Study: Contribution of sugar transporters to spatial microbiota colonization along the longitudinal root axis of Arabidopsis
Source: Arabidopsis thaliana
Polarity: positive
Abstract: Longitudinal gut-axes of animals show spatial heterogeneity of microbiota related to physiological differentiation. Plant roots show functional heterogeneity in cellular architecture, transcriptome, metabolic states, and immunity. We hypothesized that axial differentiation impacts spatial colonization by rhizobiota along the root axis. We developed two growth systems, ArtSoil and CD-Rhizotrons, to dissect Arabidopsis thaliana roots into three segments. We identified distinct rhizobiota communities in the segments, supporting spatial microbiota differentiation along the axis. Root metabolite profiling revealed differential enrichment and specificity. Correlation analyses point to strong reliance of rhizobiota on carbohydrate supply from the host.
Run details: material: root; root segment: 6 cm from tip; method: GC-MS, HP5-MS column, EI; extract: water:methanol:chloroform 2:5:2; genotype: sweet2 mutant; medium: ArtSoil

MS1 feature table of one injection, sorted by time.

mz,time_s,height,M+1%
369.1,1329,1.2e4,-
267.0,1329,1.1e4,-
415.1,1329,7.1e3,40
343.0,1329,5.6e3,30
265.0,1329,5.4e3,-
370.1,1329,5.0e3,-
325.0,1329,4.9e3,32
279.0,1329,4.0e3,-
145.0,1329,3.5e3,-
268.0,1329,3.4e3,-
371.1,1329,3.1e3,35
399.0,1329,3.1e3,43
433.1,1329,2.6e3,23
235.0,1329,2.5e3,-
266.0,1329,2.2e3,-
503.2,1329,1.8e4,45
327.0,1329,8.5e3,33
401.0,1329,6.8e3,41
505.1,1329,6.4e3,39
280.0,1329,2.5e3,-
417.0,1329,2.4e3,-
489.0,1329,2.1e3,41
475.0,1330,2.3e3,47
101.0,1331,2.8e3,-
233.0,1331,2.4e3,-
190.0,1331,2.3e3,-
183.1,1331,2.2e3,-
219.1,1331,6.6e3,-
230.1,1331,3.8e3,-
203.0,1331,3.7e3,-
155.0,1331,3.4e3,-
257.1,1331,3.1e3,-
232.0,1331,2.9e3,-
259.1,1331,2.9e3,-
220.0,1331,2.5e3,-
169.0,1331,1.8e4,16
129.0,1331,1.7e4,-
271.1,1331,1.7e4,29
218.1,1331,1.6e4,-
243.1,1331,1.5e4,26
103.0,1331,1.4e4,15
204.1,1331,1.3e4,-
319.1,1331,1.0e4,33
205.1,1331,9.6e3,-
117.0,1331,8.9e3,14
189.0,1331,8.4e3,-
157.0,1331,7.0e3,-
229.1,1331,5.3e3,-
143.0,1331,3.9e3,-
305.1,1331,3.8e3,-
130.0,1331,3.7e3,-
249.0,1331,3.6e3,-
332.1,1331,3.5e3,-
247.1,1331,2.7e3,-
158.0,1331,2.2e3,-
89.0,1331,2.2e3,-
331.1,1331,7.9e3,-
231.1,1331,6.8e3,-
206.1,1331,3.5e3,-
559.3,1331,3.0e3,58
315.0,1331,3.3e3,31
97.0,1333,3.8e3,-
467.4,1339,2.2e3,-
203.0,1339,2.9e3,-
315.1,1344,2.6e3,-
316.1,1345,2.5e3,-
361.1,1345,2.2e3,-
378.1,1346,2.6e3,-
455.4,1352,2.4e3,27
297.1,1353,3.1e3,-
295.1,1353,4.1e3,-
221.1,1354,8.3e3,26
369.1,1354,2.2e3,-
361.1,1358,3.8e3,40
228.0,1358,2.3e3,-
202.1,1359,2.9e3,-
134.0,1360,4.8e3,-
119.0,1361,6.7e3,-
297.1,1362,2.9e3,-
271.1,1365,2.6e3,28
264.0,1365,2.6e3,-
243.1,1365,2.3e3,-
361.2,1365,6.9e3,36
169.0,1365,3.3e3,22
362.1,1365,2.4e3,-
130.0,1366,4.2e3,-
155.0,1366,2.3e3,-
205.0,1372,4.4e3,-
268.0,1372,2.6e3,-
339.0,1372,2.5e3,-
145.0,1372,2.3e3,-
416.0,1372,2.0e3,-
369.1,1373,7.9e3,36
415.0,1373,4.4e3,-
295.1,1373,1.4e4,32
503.2,1373,1.1e4,51
267.0,1373,8.0e3,-
505.1,1373,3.7e3,46
325.0,1373,3.7e3,-
279.0,1373,2.6e3,-
371.1,1373,2.4e3,28
341.0,1373,1.4e4,34
401.0,1373,4.0e3,-
403.0,1373,2.4e3,35
125.0,1376,2.0e3,-
487.2,1382,3.4e3,43
323.1,1383,2.5e3,35
297.1,1392,1.9e4,24
231.0,1392,2.7e3,-
232.1,1393,8.5e3,-
233.0,1393,2.5e3,-
361.1,1395,2.2e3,-
342.2,1399,5.0e3,-
143.0,1399,4.3e3,-
119.0,1399,7.5e3,-
107.1,1399,6.5e3,-
81.1,1399,6.2e3,-
159.1,1399,6.2e3,-
105.0,1399,5.5e3,-
160.1,1399,3.6e3,-
123.1,1399,3.5e3,-
457.4,1399,3.1e3,40
213.1,1399,3.1e3,-
146.1,1399,2.7e3,-
137.1,1399,2.4e3,-
125.1,1399,2.4e3,-
201.1,1399,2.1e3,-
382.4,1400,1.7e4,29
472.4,1400,8.0e3,42
367.3,1400,8.0e3,39
145.1,1400,7.6e3,-
121.1,1400,7.0e3,-
255.1,1400,6.9e3,25
109.1,1400,5.5e3,-
161.1,1400,5.1e3,-
93.1,1400,4.2e3,-
261.2,1400,4.0e3,-
120.1,1400,3.4e3,-
173.1,1400,3.4e3,-
203.1,1400,3.3e3,-
111.1,1400,3.2e3,-
67.0,1400,3.0e3,-
157.0,1400,2.7e3,-
215.1,1400,2.4e3,-
95.1,1400,7.7e3,-
130.0,1400,5.0e3,-
163.1,1400,4.7e3,-
175.1,1400,2.6e3,-
132.0,1400,2.4e3,-
155.0,1400,2.6e3,-
233.1,1400,2.8e3,-
257.1,1400,7.5e3,-
232.1,1400,5.8e3,-
361.1,1400,3.6e3,-
243.1,1400,2.8e3,27
259.1,1400,2.7e3,-
169.0,1400,2.3e3,-
258.1,1401,5.1e3,-
369.1,1403,2.5e3,-
221.1,1403,6.4e3,-
295.1,1403,3.3e3,-
66.0,1408,2.5e3,-
155.1,1411,3.7e3,-
70.0,1411,2.2e3,-
106.0,1411,2.2e3,-
97.1,1411,1.0e4,15
143.1,1411,7.0e3,-
130.1,1411,5.8e3,-
173.1,1411,5.8e3,-
343.2,1411,5.6e3,-
157.0,1411,5.5e3,-
199.1,1411,3.8e3,-
171.1,1411,3.8e3,-
137.1,1411,3.5e3,-
146.1,1411,3.4e3,-
228.1,1411,3.2e3,-
227.1,1411,3.0e3,-
229.1,1411,2.5e3,-
108.0,1411,2.3e3,-
295.1,1411,2.2e3,-
94.0,1411,2.1e3,-
133.0,1411,1.8e4,-
81.1,1411,1.6e4,-
69.1,1411,1.6e4,-
145.1,1411,1.2e4,-
119.0,1411,1.1e4,-
355.3,1411,9.7e3,28
131.0,1411,9.6e3,-
105.0,1411,9.5e3,-
107.1,1411,9.3e3,-
95.1,1411,9.2e3,-
93.1,1411,8.3e3,-
139.1,1411,8.0e3,16
379.3,1411,7.9e3,36
213.1,1411,7.4e3,-
91.0,1411,7.2e3,-
121.1,1411,7.1e3,-
215.1,1411,6.9e3,-
161.1,1411,6.7e3,-
109.1,1411,6.6e3,-
